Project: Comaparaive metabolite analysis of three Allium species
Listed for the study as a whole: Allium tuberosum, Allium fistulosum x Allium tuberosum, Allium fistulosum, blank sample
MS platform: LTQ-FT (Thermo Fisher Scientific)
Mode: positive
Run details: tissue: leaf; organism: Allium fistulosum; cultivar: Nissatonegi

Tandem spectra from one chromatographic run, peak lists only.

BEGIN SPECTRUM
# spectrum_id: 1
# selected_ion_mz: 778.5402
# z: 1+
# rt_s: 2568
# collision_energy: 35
Mass,rel. int.
267.1381,26
281.0826,51
397.7932,15
446.4821,20
500.4323,100
504.6685,64
518.2531,53
631.2703,15
636.7645,22
704.0595,27
705.1641,15
740.8836,20
742.1327,62
742.7497,21
744.2736,22
746.0821,14
759.5009,50
760.5170,57
END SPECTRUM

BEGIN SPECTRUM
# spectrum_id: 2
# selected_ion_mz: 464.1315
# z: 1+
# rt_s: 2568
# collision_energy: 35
Mass,rel. int.
193.0025,27
194.1890,16
195.1772,100
206.9782,23
208.1500,25
208.9532,86
209.9392,22
226.9503,17
255.1801,17
288.2606,28
324.3173,24
332.8920,16
366.1672,15
382.4385,31
422.0877,18
431.4002,27
445.3243,70
446.3615,38
END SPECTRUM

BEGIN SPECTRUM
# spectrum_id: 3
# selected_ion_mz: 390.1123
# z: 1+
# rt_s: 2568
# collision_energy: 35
Mass,rel. int.
137.0899,26
164.1396,12
165.1664,12
284.7246,10
305.1620,10
307.8972,100
321.9033,28
332.2065,13
344.2635,11
346.1663,14
348.2049,10
353.2485,26
361.0999,11
362.9501,9
371.1518,22
372.2646,53
375.0533,24
381.1218,13
END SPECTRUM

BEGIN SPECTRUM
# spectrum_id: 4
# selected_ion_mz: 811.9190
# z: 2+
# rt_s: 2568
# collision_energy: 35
Mass,rel. int.
665.9680,5
666.7275,13
680.3214,48
681.0488,15
723.0060,19
728.1160,7
736.7444,100
737.5317,41
788.5851,29
793.6993,10
802.2347,8
1065.5659,4
1066.4586,7
1164.5745,7
1165.5679,18
1166.5677,7
1221.7876,4
1222.6289,7
END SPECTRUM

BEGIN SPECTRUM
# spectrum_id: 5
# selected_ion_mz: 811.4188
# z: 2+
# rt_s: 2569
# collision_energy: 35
Mass,rel. int.
666.0437,22
679.8087,55
680.5085,60
722.6020,30
727.6944,10
736.3113,98
736.9149,100
737.5431,31
788.1133,41
788.9701,8
793.3165,16
794.1583,10
801.7388,13
1065.4729,14
1164.5244,31
1165.5493,23
1221.6104,12
1222.6282,9
END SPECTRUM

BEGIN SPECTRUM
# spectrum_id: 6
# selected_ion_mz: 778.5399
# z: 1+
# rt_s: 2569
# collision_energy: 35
Mass,rel. int.
281.2203,28
282.1745,13
373.1307,20
428.8599,18
500.3331,39
504.0477,27
518.2941,100
629.4398,27
632.9465,15
634.6186,16
662.2365,15
665.1010,12
696.5238,20
719.0217,30
731.7762,18
742.5518,36
760.3647,33
768.9584,29
END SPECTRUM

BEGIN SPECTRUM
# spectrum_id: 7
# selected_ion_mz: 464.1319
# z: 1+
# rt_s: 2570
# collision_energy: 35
Mass,rel. int.
192.9671,29
194.1687,16
195.1482,100
208.0499,12
209.0926,72
209.9266,11
227.0909,17
315.0589,11
324.3874,18
407.8345,13
412.0313,15
424.4214,16
427.7870,28
429.2425,10
445.3496,23
446.2350,31
449.2036,13
454.9738,38
END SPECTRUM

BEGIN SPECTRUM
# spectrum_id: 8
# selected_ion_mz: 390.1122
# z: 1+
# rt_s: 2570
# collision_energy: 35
Mass,rel. int.
136.9539,28
165.1505,36
304.8485,31
307.9982,100
322.0518,55
327.6780,19
331.0194,24
333.8254,29
334.9732,23
348.3236,24
349.2726,25
362.3021,22
371.3027,61
372.3291,60
374.1988,33
374.8347,17
375.9857,34
381.0368,19
END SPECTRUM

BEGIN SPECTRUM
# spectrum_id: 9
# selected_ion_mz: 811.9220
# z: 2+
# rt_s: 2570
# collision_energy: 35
Mass,rel. int.
666.3321,11
680.2643,39
681.0768,17
723.0297,11
728.1358,4
736.9805,100
738.0505,8
788.3525,13
789.0515,8
793.7311,8
794.6024,4
802.5987,6
1065.6123,4
1066.5647,7
1164.4923,5
1165.5376,16
1166.6259,5
1222.5256,7
END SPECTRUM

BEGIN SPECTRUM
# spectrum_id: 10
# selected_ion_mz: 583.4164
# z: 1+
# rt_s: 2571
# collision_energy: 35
Mass,rel. int.
207.2471,3
209.1011,3
221.1703,13
247.2711,3
261.2804,3
275.2787,3
287.2633,2
359.3313,2
364.2521,3
375.2524,3
377.2754,3
385.3785,4
399.3265,6
425.2915,9
477.3262,5
491.3531,100
547.4892,3
565.4619,10
END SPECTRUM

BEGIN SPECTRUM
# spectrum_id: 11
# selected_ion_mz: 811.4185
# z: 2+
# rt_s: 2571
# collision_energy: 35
Mass,rel. int.
665.7680,9
666.6313,8
680.1115,49
681.0378,8
722.7137,13
727.7523,4
736.5999,100
737.5339,20
787.7764,11
788.6342,14
793.6672,7
801.8589,7
1065.4482,8
1066.6146,4
1164.5024,16
1165.4961,10
1221.6344,7
1222.5577,4
END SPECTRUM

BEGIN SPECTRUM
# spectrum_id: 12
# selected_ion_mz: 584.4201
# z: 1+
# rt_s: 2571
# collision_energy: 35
Mass,rel. int.
209.2099,3
221.1165,19
222.2047,3
247.2371,4
249.1752,3
364.3038,5
375.3784,3
377.3870,7
399.3565,6
425.3510,15
426.4251,4
477.4022,6
491.3534,100
492.3254,40
509.3557,3
547.4709,6
565.3738,18
566.5095,9
END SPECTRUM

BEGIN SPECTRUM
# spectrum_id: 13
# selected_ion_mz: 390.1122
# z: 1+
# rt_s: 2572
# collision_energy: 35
Mass,rel. int.
136.9865,35
164.2058,39
217.0947,13
251.1057,29
283.1907,14
298.1427,34
307.9369,100
321.9333,29
343.4220,27
346.9406,13
347.9103,17
348.9638,29
352.8643,20
363.7085,18
368.9815,28
372.3335,22
375.0718,43
375.9304,16
END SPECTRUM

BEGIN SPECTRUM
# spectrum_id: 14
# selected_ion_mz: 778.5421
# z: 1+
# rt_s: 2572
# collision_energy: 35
Mass,rel. int.
281.1136,100
371.2798,23
431.1737,49
444.3222,23
446.7274,25
500.2928,77
502.7585,37
504.4872,36
517.7845,71
518.4246,80
553.7398,56
595.7203,31
632.8996,59
690.9131,23
708.9831,53
742.3965,78
760.4269,55
763.0262,30
END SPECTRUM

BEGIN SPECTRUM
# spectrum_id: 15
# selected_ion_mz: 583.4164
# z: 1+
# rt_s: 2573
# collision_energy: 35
Mass,rel. int.
183.2127,2
187.2010,2
207.1968,3
209.1498,3
221.1639,13
235.1485,2
259.2140,2
364.3116,2
375.2775,2
377.3255,3
385.3344,4
399.3027,5
425.3593,10
430.4027,2
477.2941,4
491.4252,100
509.4489,2
565.3237,8
END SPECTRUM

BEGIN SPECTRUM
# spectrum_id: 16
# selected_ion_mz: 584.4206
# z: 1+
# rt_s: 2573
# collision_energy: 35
Mass,rel. int.
207.2404,4
209.1635,4
221.1837,18
222.2540,5
223.2112,4
261.3236,4
364.2679,4
365.3284,4
377.2907,9
385.3369,7
399.2767,7
425.3481,11
426.3635,5
477.3875,7
491.3132,100
492.2985,43
565.4175,22
566.4341,8
END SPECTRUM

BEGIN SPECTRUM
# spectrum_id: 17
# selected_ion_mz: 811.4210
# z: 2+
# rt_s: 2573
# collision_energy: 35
Mass,rel. int.
665.8080,7
666.4854,11
679.7938,25
680.5511,37
722.5791,15
727.6187,6
736.5942,100
737.4777,19
788.1252,19
789.0704,5
793.1715,7
794.0184,5
801.8110,9
1065.4764,7
1066.4922,5
1164.5001,15
1165.5208,13
1222.6431,5
END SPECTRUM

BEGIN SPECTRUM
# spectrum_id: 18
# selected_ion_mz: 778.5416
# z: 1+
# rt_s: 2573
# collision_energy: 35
Mass,rel. int.
280.8720,31
283.3457,24
333.6992,17
355.2510,20
358.7191,18
371.8873,17
429.1243,45
430.2361,24
431.2532,33
500.3476,41
504.5651,27
518.5608,34
636.3185,18
637.5032,17
699.0990,24
742.6666,100
746.6867,18
760.3638,56
END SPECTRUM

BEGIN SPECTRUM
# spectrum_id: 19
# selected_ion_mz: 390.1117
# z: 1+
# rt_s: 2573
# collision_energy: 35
Mass,rel. int.
137.0212,9
164.1814,14
178.1465,9
245.1209,11
250.9203,9
297.1239,11
297.9692,23
307.9444,100
321.9661,21
325.3416,10
332.6558,8
334.3528,12
344.3326,17
348.2256,9
369.7334,15
371.4399,31
372.3267,47
375.0020,13
END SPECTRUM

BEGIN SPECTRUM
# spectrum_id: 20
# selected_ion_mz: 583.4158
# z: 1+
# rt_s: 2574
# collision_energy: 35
Mass,rel. int.
175.1854,2
207.1057,2
209.1527,2
221.1709,11
235.2693,3
247.2431,2
299.3386,2
364.1542,3
375.3463,2
377.3016,4
385.3785,5
399.3077,6
425.3879,8
438.2510,2
477.2939,6
491.3226,100
547.3636,3
565.4323,10
END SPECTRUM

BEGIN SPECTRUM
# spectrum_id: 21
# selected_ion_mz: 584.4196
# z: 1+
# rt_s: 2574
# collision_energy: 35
Mass,rel. int.
203.2337,3
207.2370,3
209.2142,6
221.1835,18
247.2630,4
364.3145,3
377.3560,7
378.3530,3
385.3528,5
399.1950,5
425.4009,10
426.3986,5
477.3606,6
491.3693,100
492.4208,41
547.3694,3
565.4097,19
566.4345,6
END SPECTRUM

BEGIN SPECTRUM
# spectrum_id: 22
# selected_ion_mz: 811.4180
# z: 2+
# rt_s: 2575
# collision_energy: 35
Mass,rel. int.
666.0970,13
679.8101,27
680.5132,29
722.6884,14
728.1099,4
736.5938,100
737.5328,13
788.1431,21
789.1155,5
793.2676,7
794.0870,4
801.6772,6
1065.5339,8
1066.5082,3
1164.5593,17
1165.5984,9
1221.4779,6
1222.4637,5
END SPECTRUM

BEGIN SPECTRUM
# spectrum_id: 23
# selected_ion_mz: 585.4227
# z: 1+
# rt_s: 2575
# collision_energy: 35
Mass,rel. int.
209.2214,7
221.1937,12
222.1508,10
376.2512,5
377.4020,5
378.3601,6
385.3478,5
386.2908,5
425.4935,5
426.3665,12
427.3821,4
478.4431,8
491.3548,20
492.3456,100
493.3574,58
528.4427,5
566.3864,38
567.5186,9
END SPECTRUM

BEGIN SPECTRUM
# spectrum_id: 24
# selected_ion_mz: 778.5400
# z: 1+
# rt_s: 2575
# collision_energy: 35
Mass,rel. int.
282.2084,29
341.2068,48
371.0359,28
371.9125,28
417.0066,31
431.0333,44
444.9846,32
500.4118,56
505.1879,36
513.5643,29
518.2579,37
558.9806,44
704.2111,39
722.3105,40
724.1024,24
742.5748,100
758.9291,28
760.5148,87
END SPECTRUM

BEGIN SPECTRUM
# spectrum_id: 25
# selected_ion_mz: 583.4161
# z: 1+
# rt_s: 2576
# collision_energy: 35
Mass,rel. int.
197.1544,2
203.1554,2
209.2233,4
221.0811,13
235.1853,2
247.2273,2
261.2463,2
331.1532,2
359.3210,2
375.0789,2
377.2618,3
385.2922,5
399.2803,5
425.3896,10
477.2878,5
491.3403,100
509.3846,2
565.3460,8
END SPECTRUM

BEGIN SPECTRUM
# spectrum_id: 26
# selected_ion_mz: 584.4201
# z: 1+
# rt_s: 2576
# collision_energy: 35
Mass,rel. int.
203.1778,5
207.0955,4
209.2329,4
221.1485,20
247.2043,4
275.2034,4
377.3068,9
385.3681,8
399.2990,6
425.3610,12
426.4172,6
477.3430,8
478.5348,4
491.3406,100
492.3707,63
509.3598,5
565.3687,28
566.4493,12
END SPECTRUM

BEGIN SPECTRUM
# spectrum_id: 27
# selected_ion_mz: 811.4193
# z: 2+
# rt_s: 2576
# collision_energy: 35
Mass,rel. int.
665.8594,7
666.5901,8
680.0748,45
681.0331,9
722.6470,13
727.6810,5
736.5692,100
737.4847,19
787.8516,11
788.5955,12
793.1229,9
801.5696,5
1065.5411,6
1066.4330,4
1164.5081,14
1165.6167,11
1221.5562,6
1222.5896,5
END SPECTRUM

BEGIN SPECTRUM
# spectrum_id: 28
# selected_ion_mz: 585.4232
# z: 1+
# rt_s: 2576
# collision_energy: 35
Mass,rel. int.
202.9568,5
208.2377,5
210.1464,5
221.1697,12
222.1797,10
223.2119,5
248.1862,5
378.2713,10
400.3765,7
425.3248,6
426.3054,16
427.3455,7
478.4193,8
491.6664,38
492.4152,100
493.3852,83
566.3953,35
567.4758,21
END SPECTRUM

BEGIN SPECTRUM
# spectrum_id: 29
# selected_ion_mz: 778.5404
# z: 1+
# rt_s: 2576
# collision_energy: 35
Mass,rel. int.
266.2547,37
281.0647,24
341.1159,23
351.3300,32
355.9329,24
431.0594,26
500.3259,92
504.4783,43
518.2849,53
618.1120,41
629.4269,32
637.5300,26
726.3990,28
732.1838,24
736.1298,48
742.2854,100
742.9081,61
760.4839,50
END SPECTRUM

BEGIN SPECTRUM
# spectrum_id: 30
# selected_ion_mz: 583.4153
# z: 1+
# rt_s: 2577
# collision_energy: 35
Mass,rel. int.
175.2268,3
203.2445,3
209.1202,3
221.2500,13
247.2831,3
261.1862,2
275.2522,2
364.3141,3
375.3517,2
377.1771,4
385.3529,3
399.2164,6
425.3756,11
477.4785,4
491.3195,100
509.2562,2
547.3995,3
565.4089,11
END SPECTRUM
